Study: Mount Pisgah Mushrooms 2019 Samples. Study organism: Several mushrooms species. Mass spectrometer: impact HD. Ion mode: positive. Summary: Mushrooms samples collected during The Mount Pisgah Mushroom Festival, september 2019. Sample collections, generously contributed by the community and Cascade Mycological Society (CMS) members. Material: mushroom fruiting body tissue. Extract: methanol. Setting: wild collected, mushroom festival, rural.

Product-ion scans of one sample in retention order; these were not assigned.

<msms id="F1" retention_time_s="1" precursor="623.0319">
<peak_mz>269.922 287.935 289.928 291.927 331.942 351.952 353.946 393.963 395.956 413.972 415.965 455.982 457.978 475.988 477.985 478.985 540.004 541.005 558.015 623.032</peak_mz>
<rel_int>4 5 7 4 8 8 5 20 4 14 10 18 7 20 36 5 96 8 37 100</rel_int>
</msms>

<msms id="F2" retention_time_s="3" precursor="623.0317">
<peak_mz>289.930 290.917 331.943 333.937 351.951 393.962 413.969 415.964 455.983 457.980 475.989 477.983 540.004 541.007 558.014 623.032</peak_mz>
<rel_int>5 4 10 4 7 19 9 10 14 6 15 29 87 8 27 100</rel_int>
</msms>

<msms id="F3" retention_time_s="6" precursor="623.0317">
<peak_mz>289.929 331.943 351.950 353.944 393.962 413.967 415.966 455.982 475.990 477.985 540.004 541.006 558.014 623.032</peak_mz>
<rel_int>6 11 5 4 17 12 11 17 21 29 89 11 28 100</rel_int>
</msms>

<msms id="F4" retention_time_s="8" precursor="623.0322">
<peak_mz>289.929 331.943 351.948 393.961 413.969 415.964 455.981 457.978 475.989 477.985 540.003 541.007 558.015 623.031</peak_mz>
<rel_int>4 9 6 17 11 11 14 4 16 30 79 6 25 100</rel_int>
</msms>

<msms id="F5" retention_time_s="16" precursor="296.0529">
<peak_mz>71.042 86.065 104.078 105.083 117.980 119.979 161.973 162.974 163.969 212.831 236.976 296.053</peak_mz>
<rel_int>3 29 100 4 9 3 47 2 5 8 43 17</rel_int>
</msms>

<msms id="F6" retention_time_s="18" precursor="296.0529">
<peak_mz>84.014 86.066 87.068 104.079 105.083 116.044 117.978 119.976 130.022 149.022 152.049 161.973 162.977 163.976 166.049 236.975 238.978 296.054</peak_mz>
<rel_int>5 23 2 100 5 2 29 3 3 10 3 69 5 7 46 22 2 12</rel_int>
</msms>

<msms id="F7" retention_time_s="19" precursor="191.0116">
<peak_mz>67.021 70.032 72.049 84.014 84.050 85.017 85.035 85.054 98.028 102.025 116.046 121.055 126.069 127.062 128.046 129.049 130.025 130.060 144.090 144.113 145.090 174.055</peak_mz>
<rel_int>6 5 2 28 100 2 8 9 2 3 3 3 5 2 10 3 3 6 4 27 2 8</rel_int>
</msms>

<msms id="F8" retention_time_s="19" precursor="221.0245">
<peak_mz>80.017 80.999 84.013 96.014 97.002 98.030 104.079 110.030 118.059 124.012 126.028 126.066 127.015 127.067 128.047 131.033 138.031 139.034 140.046 143.008 144.041 156.046 158.058 168.046 176.073 186.053</peak_mz>
<rel_int>7 5 14 25 5 13 64 5 20 7 30 6 5 6 5 7 100 14 7 9 46 5 11 7 5 8</rel_int>
</msms>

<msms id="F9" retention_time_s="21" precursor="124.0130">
<peak_mz>78.002 79.009 80.018 81.022 96.015 105.018 106.001 124.013</peak_mz>
<rel_int>46 6 100 6 21 3 5 21</rel_int>
</msms>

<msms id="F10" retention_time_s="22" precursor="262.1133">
<peak_mz>72.996 84.014 84.050 84.998 86.001 86.066 100.995 103.010 129.053 130.024 132.076 144.078 185.023 203.036 215.121 262.113</peak_mz>
<rel_int>2 3 3 100 4 5 15 12 4 5 3 21 4 7 7 33</rel_int>
</msms>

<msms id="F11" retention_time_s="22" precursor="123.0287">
<peak_mz>77.006 78.003 79.008 80.018 81.023 95.019 96.016 103.026 105.017 105.042 106.001 121.022 123.029</peak_mz>
<rel_int>8 37 5 100 5 7 23 3 10 3 4 2 41</rel_int>
</msms>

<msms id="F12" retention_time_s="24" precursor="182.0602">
<peak_mz>77.007 91.025 92.027 95.020 96.024 103.026 105.016 107.021 109.038 117.031 118.038 119.022 120.028 123.018 124.022 136.050 137.055 147.020</peak_mz>
<rel_int>8 100 4 40 2 5 7 18 3 2 6 61 4 47 2 49 3 7</rel_int>
</msms>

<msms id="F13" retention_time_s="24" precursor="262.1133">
<peak_mz>71.018 84.014 84.050 84.998 86.001 86.066 98.068 100.995 103.010 114.027 128.081 129.053 130.024 131.031 132.076 133.079 144.041 144.078 147.053 148.035 182.096 185.024 200.108 201.108 203.034 215.120 228.106 262.113</peak_mz>
<rel_int>4 8 16 100 5 57 4 15 11 4 3 4 17 9 42 4 3 25 3 3 16 5 41 5 8 14 8 28</rel_int>
</msms>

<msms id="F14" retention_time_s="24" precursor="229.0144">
<peak_mz>72.049 84.015 84.050 85.052 86.065 98.033 98.948 100.994 113.007 114.031 127.007 130.028 138.945 142.062 152.049 164.049 183.094 227.117 229.015</peak_mz>
<rel_int>4 9 100 5 4 4 4 3 5 3 6 4 4 15 4 3 4 4 6</rel_int>
</msms>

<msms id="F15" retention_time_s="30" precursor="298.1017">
<peak_mz>135.005 149.022 152.033 153.018 153.035 166.050 167.037 167.051</peak_mz>
<rel_int>8 16 41 2 2 100 5 7</rel_int>
</msms>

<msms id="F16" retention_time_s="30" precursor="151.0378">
<peak_mz>69.001 79.993 82.011 86.022 94.012 95.001 110.007 121.015 134.019 135.004 135.987 136.007 151.038</peak_mz>
<rel_int>6 9 8 4 9 6 100 5 7 68 4 6 43</rel_int>
</msms>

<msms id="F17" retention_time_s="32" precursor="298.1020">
<peak_mz>70.033 110.009 120.055 135.005 149.022 152.034 153.018 153.035 166.050 167.036 194.060</peak_mz>
<rel_int>2 3 5 7 20 51 4 3 100 7 3</rel_int>
</msms>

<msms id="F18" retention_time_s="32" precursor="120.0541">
<peak_mz>77.007 78.013 91.024 92.026 93.026 95.019 102.017 103.025 104.027 105.016 105.040 106.019 118.038 120.054</peak_mz>
<rel_int>51 5 35 5 6 18 5 100 9 34 8 6 6 14</rel_int>
</msms>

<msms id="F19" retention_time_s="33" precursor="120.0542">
<peak_mz>77.007 78.011 91.025 93.043 95.019 102.016 103.026 104.028 105.015 105.041 106.014 107.996 117.032 118.039 120.054</peak_mz>
<rel_int>58 5 37 5 22 6 100 8 22 5 4 4 4 9 24</rel_int>
</msms>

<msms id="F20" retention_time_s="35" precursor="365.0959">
<peak_mz>99.014 120.054 124.012 139.007 141.008 154.060 156.076 159.003 175.034 184.003 194.973 203.032 205.047 209.016 215.069 237.023 265.013 337.193 365.094</peak_mz>
<rel_int>4 7 4 5 6 7 4 4 15 5 6 31 6 4 5 4 6 5 100</rel_int>
</msms>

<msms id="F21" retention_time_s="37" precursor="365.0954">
<peak_mz>102.027 120.057 136.047 175.035 181.067 185.025 195.041 202.088 203.033 216.091 272.005 337.197 365.098</peak_mz>
<rel_int>5 6 5 13 6 6 8 8 38 6 5 12 100</rel_int>
</msms>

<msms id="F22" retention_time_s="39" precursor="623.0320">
<peak_mz>331.944 351.948 393.962 413.973 415.965 455.982 457.978 475.990 477.984 540.003 541.009 558.014 623.033</peak_mz>
<rel_int>8 7 18 9 9 13 5 18 28 82 8 21 100</rel_int>
</msms>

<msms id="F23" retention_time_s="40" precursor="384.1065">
<peak_mz>136.037 148.037 162.055 163.057 188.037 192.031 206.048 234.045 235.047 252.057 253.060 384.104</peak_mz>
<rel_int>12 2 23 3 16 13 10 17 2 100 11 3</rel_int>
</msms>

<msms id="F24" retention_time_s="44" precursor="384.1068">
<peak_mz>136.037 148.038 162.055 163.057 188.036 192.032 206.048 234.045 235.048 252.057 253.060 384.106</peak_mz>
<rel_int>15 2 22 2 15 15 11 16 2 100 11 3</rel_int>
</msms>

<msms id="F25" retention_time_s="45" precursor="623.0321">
<peak_mz>331.943 351.952 353.943 393.963 413.970 415.964 455.981 457.977 475.990 477.985 540.004 541.006 558.014 623.031</peak_mz>
<rel_int>11 5 4 14 10 8 16 5 15 27 81 10 25 100</rel_int>
</msms>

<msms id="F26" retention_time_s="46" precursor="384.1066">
<peak_mz>136.037 162.055 188.036 192.031 206.048 234.044 252.057 253.058 384.106</peak_mz>
<rel_int>14 24 15 14 10 14 100 10 2</rel_int>
</msms>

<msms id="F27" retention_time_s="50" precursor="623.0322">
<peak_mz>289.929 290.915 331.944 351.952 353.947 393.965 413.972 415.964 455.982 457.976 475.987 477.985 478.987 540.004 541.008 558.015 623.031</peak_mz>
<rel_int>7 4 8 7 4 16 10 11 14 5 18 29 4 95 8 25 100</rel_int>
</msms>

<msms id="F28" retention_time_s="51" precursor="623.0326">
<peak_mz>289.930 331.941 351.951 393.962 413.971 415.964 455.981 457.976 475.988 477.986 540.004 541.005 558.015 559.014 623.032</peak_mz>
<rel_int>4 6 4 15 11 11 14 5 16 31 76 9 24 4 100</rel_int>
</msms>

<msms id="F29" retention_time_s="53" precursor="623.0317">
<peak_mz>289.930 331.943 333.937 351.949 393.963 413.970 415.964 455.981 457.979 475.988 477.985 540.003 541.010 558.015 623.031</peak_mz>
<rel_int>5 9 4 6 20 11 9 15 4 18 30 80 7 25 100</rel_int>
</msms>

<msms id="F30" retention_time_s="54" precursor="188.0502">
<peak_mz>91.024 103.026 115.027 116.032 117.031 118.038 119.040 127.027 128.024 140.027 142.041 143.048 144.056 145.061 146.036 155.037 170.038</peak_mz>
<rel_int>22 2 37 8 15 100 6 3 2 3 25 67 28 3 30 5 11</rel_int>
</msms>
